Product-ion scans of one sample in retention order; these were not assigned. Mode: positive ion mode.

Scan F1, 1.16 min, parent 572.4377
572.4384: 10000; 555.4375: 947; 555.4182: 1101; 555.3812: 597; 537.4158: 560;
519.4077: 1011; 490.2788: 430; 415.2533: 621; 295.2249: 286; 89.0602: 295

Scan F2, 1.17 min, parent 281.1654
281.1657: 3674; 263.2396: 784; 245.2260: 524; 207.0907: 1517; 206.0868: 1025;
151.0277: 10000; 150.0263: 9351; 149.0233: 5698; 135.0788: 843; 121.0306: 564

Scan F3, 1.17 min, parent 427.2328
409.2958: 560; 367.0078: 2121; 345.0056: 514; 344.9912: 4114; 335.1879: 1014;
306.9497: 485; 188.1224: 380; 133.0651: 1437; 119.0843: 5695; 59.0625: 10000

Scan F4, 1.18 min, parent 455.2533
455.2545: 10000; 437.3728: 128; 420.3543: 167; 420.3145: 167; 401.3459: 232;
397.1963: 380; 395.2120: 271; 335.1612: 112; 119.0890: 156; 59.0625: 3892

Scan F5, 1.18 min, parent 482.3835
465.3821: 569; 465.3549: 2396; 464.3073: 1665; 447.3485: 2951; 429.3353: 2535;
411.3209: 1325; 401.3434: 1216; 387.3342: 530; 279.2326: 903; 184.0718: 10000

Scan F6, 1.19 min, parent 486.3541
486.3540: 10000; 469.3829: 2964; 469.3539: 948; 469.2602: 756; 451.3727: 2561;
433.3671: 3447; 415.3570: 4814; 405.3770: 3191; 391.3501: 1036; 88.1133: 3181

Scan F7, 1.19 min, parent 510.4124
510.4071: 7676; 493.3922: 9849; 475.3798: 10000; 457.3673: 6392; 439.3762: 1155;
439.3568: 3586; 397.1970: 687; 359.2863: 770; 340.2392: 749; 279.2364: 1018

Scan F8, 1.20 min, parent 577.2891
577.2916: 10000; 559.4123: 100; 533.1068: 195; 519.3211: 192; 517.3242: 144;
517.2968: 192; 419.1875: 604; 222.0006: 63; 59.0623: 834

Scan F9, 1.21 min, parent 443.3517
425.3628: 1320; 408.3461: 3017; 407.3556: 3442; 398.2332: 2553; 398.2034: 10000;
397.1918: 1700; 322.9849: 2875; 147.1209: 1884; 119.0844: 1397; 59.0612: 4027

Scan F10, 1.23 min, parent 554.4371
554.4438: 4971; 542.3288: 1267; 537.4386: 1670; 537.4108: 6147; 519.4020: 10000;
501.3896: 5029; 496.3388: 1310; 483.3897: 1259; 413.2593: 1305; 391.3566: 1089

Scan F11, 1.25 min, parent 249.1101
249.1097: 4124; 231.0959: 737; 219.1119: 284; 201.0902: 204; 151.0783: 295;
143.0894: 345; 133.0636: 10000; 105.0705: 1454; 99.0437: 392; 79.0553: 271

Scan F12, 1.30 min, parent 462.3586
462.3609: 10000; 445.3356: 9385; 427.3270: 3933; 427.3044: 2546; 251.1241: 1898;
250.1143: 2269; 223.1720: 3215; 221.1497: 2759; 205.1585: 1901; 135.0736: 2148

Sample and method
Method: positive mode QTOF
Run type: pooled QC
Dataset: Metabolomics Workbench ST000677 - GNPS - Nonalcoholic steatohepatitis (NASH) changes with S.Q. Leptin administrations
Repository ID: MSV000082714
